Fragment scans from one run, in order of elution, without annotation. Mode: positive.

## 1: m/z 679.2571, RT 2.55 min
# S (>20%)
365.137; 337.106; 366.143
# M (5-20%)
338.115
# W (<5%)
367.152; 368.880; 596.037; 243.099; 549.081; 364.194; 366.049; 433.900; 443.120; 600.883

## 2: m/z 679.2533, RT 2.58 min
# S (>20%)
365.138; 337.105; 366.138
# M (5-20%)
338.105
# W (<5%)
356.999; 396.900; 312.066

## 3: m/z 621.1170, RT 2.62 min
# S (>20%)
337.105; 540.005; 338.107
# M (5-20%)
477.988; 558.021; 475.995; 455.991; 393.974
# W (<5%)
247.932; 269.933; 274.934; 289.942; 245.937

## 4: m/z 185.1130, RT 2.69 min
# S (>20%)
185.112
# M (5-20%)
161.966; 159.961; 143.971; 181.949; 143.034; 153.956; 163.117; 169.952; 114.938; 145.106; 155.020; 161.987; 112.015; 143.950; 123.942; 128.947

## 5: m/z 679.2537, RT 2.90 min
# S (>20%)
365.137; 337.105; 366.138
# M (5-20%)
338.110
# W (<5%)
313.106; 367.138; 565.185; 329.045; 599.082; 350.204; 396.925; 652.814; 592.442; 243.109; 351.845

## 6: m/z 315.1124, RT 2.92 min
# S (>20%)
149.057; 150.059
# M (5-20%)
105.030

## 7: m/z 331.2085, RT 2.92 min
# S (>20%)
149.057; 331.213
# M (5-20%)
160.988; 329.063; 309.908; 149.185; 105.013; 223.068; 307.208; 251.039
# W (<5%)
188.076; 269.056; 150.054; 290.909; 255.997; 269.008; 280.033; 309.000; 267.949; 307.851; 298.051

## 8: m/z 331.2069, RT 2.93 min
# S (>20%)
149.057; 331.204
# M (5-20%)
258.910; 329.188; 150.064; 291.958; 151.060; 282.100; 135.112; 254.902; 223.152; 149.010; 212.980; 105.030; 258.040; 201.055; 273.045
# W (<5%)
245.110; 261.127; 264.992; 286.257; 170.910

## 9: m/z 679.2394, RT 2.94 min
# S (>20%)
365.136; 337.102; 366.140
# M (5-20%)
338.109; 337.059
# W (<5%)
339.120; 418.041; 583.430; 365.194; 600.884; 506.019; 593.836; 365.064; 499.776; 505.452; 526.309; 382.940

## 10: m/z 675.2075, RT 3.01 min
# S (>20%)
365.136; 333.064
# M (5-20%)
366.141; 337.100
# W (<5%)
334.072

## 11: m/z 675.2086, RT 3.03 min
# S (>20%)
365.136; 337.104; 333.064
# M (5-20%)
366.136; 365.084; 334.068; 223.920
# W (<5%)
333.833; 597.091; 243.104; 391.017; 454.903; 338.098; 251.021; 561.040; 646.983; 394.375; 483.495; 258.970; 338.065; 535.056; 335.189

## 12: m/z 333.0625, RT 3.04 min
# S (>20%)
333.066; 149.058
# M (5-20%)
105.030; 150.059; 198.949; 143.096; 257.050; 186.985; 283.119; 191.026; 197.008; 331.173
# W (<5%)
331.201; 331.238; 328.826; 139.887; 188.971; 265.069

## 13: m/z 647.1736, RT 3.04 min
# S (>20%)
337.106
# M (5-20%)
644.009; 333.063; 338.111
# W (<5%)
645.014

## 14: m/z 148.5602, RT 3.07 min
# S (>20%)
105.029; 128.984

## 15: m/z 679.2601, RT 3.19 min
# S (>20%)
365.137; 337.104
# M (5-20%)
366.140; 338.111; 365.082; 367.144
# W (<5%)
352.895

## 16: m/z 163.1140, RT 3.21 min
# S (>20%)
137.054; 163.112; 105.028; 149.059; 85.998; 106.036; 145.926; 95.009; 98.988; 127.091; 146.022

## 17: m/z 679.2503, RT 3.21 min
# S (>20%)
365.134; 337.105; 366.141
# M (5-20%)
338.109; 367.138
# W (<5%)
267.979; 505.911

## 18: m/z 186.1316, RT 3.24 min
# S (>20%)
163.112; 127.090; 181.124
# M (5-20%)
145.101; 125.060; 79.014; 168.983; 143.101; 93.039; 146.956; 147.099; 77.001; 161.972
# W (<5%)
132.964; 152.030; 159.968; 164.111; 182.120; 135.985; 135.944

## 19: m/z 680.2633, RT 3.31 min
# S (>20%)
365.136; 337.106; 366.136
# M (5-20%)
338.106
# W (<5%)
339.101

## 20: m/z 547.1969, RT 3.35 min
# S (>20%)
337.102; 338.109
# M (5-20%)
233.076; 234.088; 311.126; 527.103; 500.037; 334.286; 392.041; 354.975; 514.818; 134.920; 149.010; 163.066; 347.083; 157.081; 160.990; 380.745; 397.054; 474.957; 249.049; 362.962

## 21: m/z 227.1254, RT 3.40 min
# S (>20%)
227.126
# M (5-20%)
163.946; 149.057; 105.028; 184.964; 206.988; 130.999; 173.073; 129.952; 191.147; 168.976; 124.081; 196.997

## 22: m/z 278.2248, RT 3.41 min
# S (>20%)
233.132; 191.084; 234.136; 117.065
# M (5-20%)
218.107; 205.100; 179.083; 105.066; 155.083; 91.050; 192.088; 203.086; 178.078
# W (<5%)
204.091; 202.074; 217.102; 193.098; 156.087

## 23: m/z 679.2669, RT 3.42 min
# S (>20%)
365.136; 337.106
# M (5-20%)
366.140; 338.111

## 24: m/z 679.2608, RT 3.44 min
# S (>20%)
365.137; 337.105; 366.139
# M (5-20%)
338.100
# W (<5%)
232.154; 677.624; 619.573; 360.975; 449.508; 309.164; 602.010; 339.105; 415.831; 629.056; 661.557; 676.982

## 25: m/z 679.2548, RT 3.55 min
# S (>20%)
365.138; 337.106; 366.140
# M (5-20%)
338.106; 367.147; 529.940; 406.899
# W (<5%)
229.021; 427.015; 677.460; 641.184; 467.994; 179.064; 481.017; 480.576; 486.079; 659.108

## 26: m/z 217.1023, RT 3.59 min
# S (>20%)
217.104
# M (5-20%)
194.997; 215.024; 160.988; 105.030; 192.987; 176.970; 200.985; 135.110; 149.011; 179.002; 197.005; 158.997; 195.040

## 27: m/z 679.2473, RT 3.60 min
# S (>20%)
365.138; 337.105; 366.140; 338.108
# M (5-20%)
367.147
# W (<5%)
445.264; 365.075; 536.872; 243.087; 425.216; 421.008; 423.502; 169.012; 662.289; 635.114; 434.715; 439.022; 531.037; 467.065; 543.373

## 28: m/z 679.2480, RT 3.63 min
# S (>20%)
365.138; 337.103
# M (5-20%)
366.139; 338.105; 367.145
# W (<5%)
370.015

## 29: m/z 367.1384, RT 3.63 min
# S (>20%)
365.137
# M (5-20%)
367.135
# W (<5%)
365.187

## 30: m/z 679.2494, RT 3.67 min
# S (>20%)
365.138; 337.104; 366.138
# M (5-20%)
338.106; 282.243; 507.940
# W (<5%)
586.929; 339.111; 550.977; 338.859; 627.958; 141.009; 432.870; 441.153; 453.504; 551.046; 520.082; 365.196; 586.703; 603.767; 367.354; 498.318

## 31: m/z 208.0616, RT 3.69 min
# S (>20%)
208.064; 180.097; 149.011; 105.032; 197.838; 184.110
# M (5-20%)
106.031; 145.986

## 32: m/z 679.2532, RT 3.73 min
# S (>20%)
365.137; 337.105; 366.139
# M (5-20%)
338.111
# W (<5%)
476.748; 366.097; 464.038; 146.108; 331.057

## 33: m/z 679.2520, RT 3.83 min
# S (>20%)
365.135; 337.103; 366.138
# M (5-20%)
338.105; 365.096
# W (<5%)
639.957; 317.931; 440.007

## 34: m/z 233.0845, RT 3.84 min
# S (>20%)
105.034; 149.042; 209.065; 137.087; 189.047; 117.067; 178.998; 191.023; 228.961; 216.023; 215.018

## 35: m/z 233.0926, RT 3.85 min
# S (>20%)
209.065; 222.108; 93.012; 105.031; 167.945; 150.914; 169.012; 184.050; 143.992; 160.990; 213.089
# M (5-20%)
162.951; 199.061; 149.982; 230.018; 191.957; 201.919

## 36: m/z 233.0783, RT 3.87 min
# S (>20%)
233.078; 209.063
# M (5-20%)
163.073; 165.004; 196.914; 106.037; 213.077; 117.994; 215.120; 198.010
# W (<5%)
189.042

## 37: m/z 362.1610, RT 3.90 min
# S (>20%)
362.163; 163.078; 89.054; 262.961; 212.985; 243.848; 164.082; 348.006; 311.955; 246.112
# M (5-20%)
317.998

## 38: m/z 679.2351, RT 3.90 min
# S (>20%)
365.135; 337.105; 366.141
# M (5-20%)
336.118
# W (<5%)
365.184; 338.105; 367.142

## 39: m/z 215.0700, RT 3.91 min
# S (>20%)
215.069; 204.061; 212.107; 184.109
# M (5-20%)
200.037; 183.136; 204.232; 197.162; 190.044; 199.908; 209.048; 149.977; 131.972; 148.954
# W (<5%)
199.053; 203.780; 181.049; 182.078; 103.003; 113.961; 204.818; 210.991

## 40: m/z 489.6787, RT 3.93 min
# S (>20%)
489.678; 342.118; 333.113
# M (5-20%)
268.096; 328.102; 343.120; 314.086
# W (<5%)
319.098; 334.114; 269.099

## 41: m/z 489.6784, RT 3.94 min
# S (>20%)
489.678; 342.117; 333.113
# M (5-20%)
328.103; 268.097; 343.121; 319.098
# W (<5%)
314.086; 316.084; 334.115

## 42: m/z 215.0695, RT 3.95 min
# S (>20%)
215.067; 204.066
# M (5-20%)
172.956; 149.981; 196.073; 105.029; 184.104; 114.960; 174.949; 192.996

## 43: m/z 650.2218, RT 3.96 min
# S (>20%)
336.121; 337.107
# M (5-20%)
338.111

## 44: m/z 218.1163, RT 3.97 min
# S (>20%)
218.116; 215.067
# M (5-20%)
204.058; 195.053; 206.065; 159.028; 105.034; 215.023; 207.078; 216.067; 189.114
# W (<5%)
175.096; 106.038; 208.958; 83.008; 129.126; 170.094; 200.107; 117.930; 161.989; 191.090; 178.988

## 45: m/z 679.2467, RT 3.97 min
# S (>20%)
365.135; 336.120; 337.101; 366.139
# W (<5%)
365.181; 556.996; 338.126; 367.138; 338.089

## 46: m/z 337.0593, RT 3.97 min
# S (>20%)
308.086; 268.925; 335.149; 251.934; 256.923

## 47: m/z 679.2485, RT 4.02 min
# S (>20%)
365.137; 337.103; 366.140
# M (5-20%)
338.110; 336.128
# W (<5%)
338.138; 659.097; 368.146; 365.049; 524.004

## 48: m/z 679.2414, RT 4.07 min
# S (>20%)
365.138; 337.105; 366.137
# M (5-20%)
338.106
# W (<5%)
367.138; 336.125; 339.109; 509.982; 437.466; 545.043; 561.953; 282.282; 544.474

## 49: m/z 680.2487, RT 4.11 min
# S (>20%)
365.137; 337.104
# M (5-20%)
366.143; 338.120
# W (<5%)
372.384; 367.145; 472.053

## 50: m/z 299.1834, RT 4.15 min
# S (>20%)
299.182
# M (5-20%)
164.885; 260.969; 105.030; 238.879; 289.063; 296.931
# W (<5%)
267.049; 185.990; 241.171; 85.095; 196.897; 270.927; 271.146; 297.109

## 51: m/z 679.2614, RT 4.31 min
# S (>20%)
365.137; 337.104; 366.135
# M (5-20%)
338.108; 367.142
# W (<5%)
600.215; 339.109; 634.023

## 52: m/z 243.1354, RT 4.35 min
# S (>20%)
243.138
# M (5-20%)
233.081; 149.130; 223.121; 163.106; 229.973; 232.919; 201.183; 216.096

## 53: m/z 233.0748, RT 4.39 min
# S (>20%)
233.076
# M (5-20%)
209.064; 215.021; 155.026; 208.066; 213.987; 81.027
# W (<5%)
160.989; 108.032; 210.886

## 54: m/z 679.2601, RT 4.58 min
# S (>20%)
365.137; 337.107; 366.141
# M (5-20%)
338.109
# W (<5%)
367.147; 336.137

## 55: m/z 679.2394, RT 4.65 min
# S (>20%)
365.136; 337.104; 366.142
# M (5-20%)
338.112
# W (<5%)
368.142; 365.182; 336.127

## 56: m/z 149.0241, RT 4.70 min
# S (>20%)
105.030; 123.970; 130.011; 137.055

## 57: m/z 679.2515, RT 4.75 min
# S (>20%)
365.137; 337.105; 366.138
# M (5-20%)
338.106
# W (<5%)
545.027

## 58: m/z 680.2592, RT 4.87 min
# S (>20%)
365.137; 337.104; 366.145
# M (5-20%)
338.107; 339.108
# W (<5%)
367.147; 338.064; 453.002; 209.007; 365.079

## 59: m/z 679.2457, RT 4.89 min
# S (>20%)
365.135; 337.104
# M (5-20%)
366.138; 338.108; 367.140
# W (<5%)
277.086

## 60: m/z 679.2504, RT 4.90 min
# S (>20%)
365.136; 337.104; 366.139
# M (5-20%)
338.106; 337.068
# W (<5%)
367.167

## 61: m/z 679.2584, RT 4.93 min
# S (>20%)
365.136; 337.104; 366.142
# M (5-20%)
338.109

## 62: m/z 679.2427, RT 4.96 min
# S (>20%)
365.134; 337.106; 366.141
# M (5-20%)
338.109
# W (<5%)
367.140

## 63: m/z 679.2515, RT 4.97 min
# S (>20%)
365.135; 337.104; 366.140
# M (5-20%)
338.113
# W (<5%)
337.018

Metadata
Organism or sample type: Homo sapiens
Mass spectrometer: maXis
Study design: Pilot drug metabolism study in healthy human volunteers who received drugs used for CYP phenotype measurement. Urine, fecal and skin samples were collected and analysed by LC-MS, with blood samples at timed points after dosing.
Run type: standard
Study: DrugMetabolism
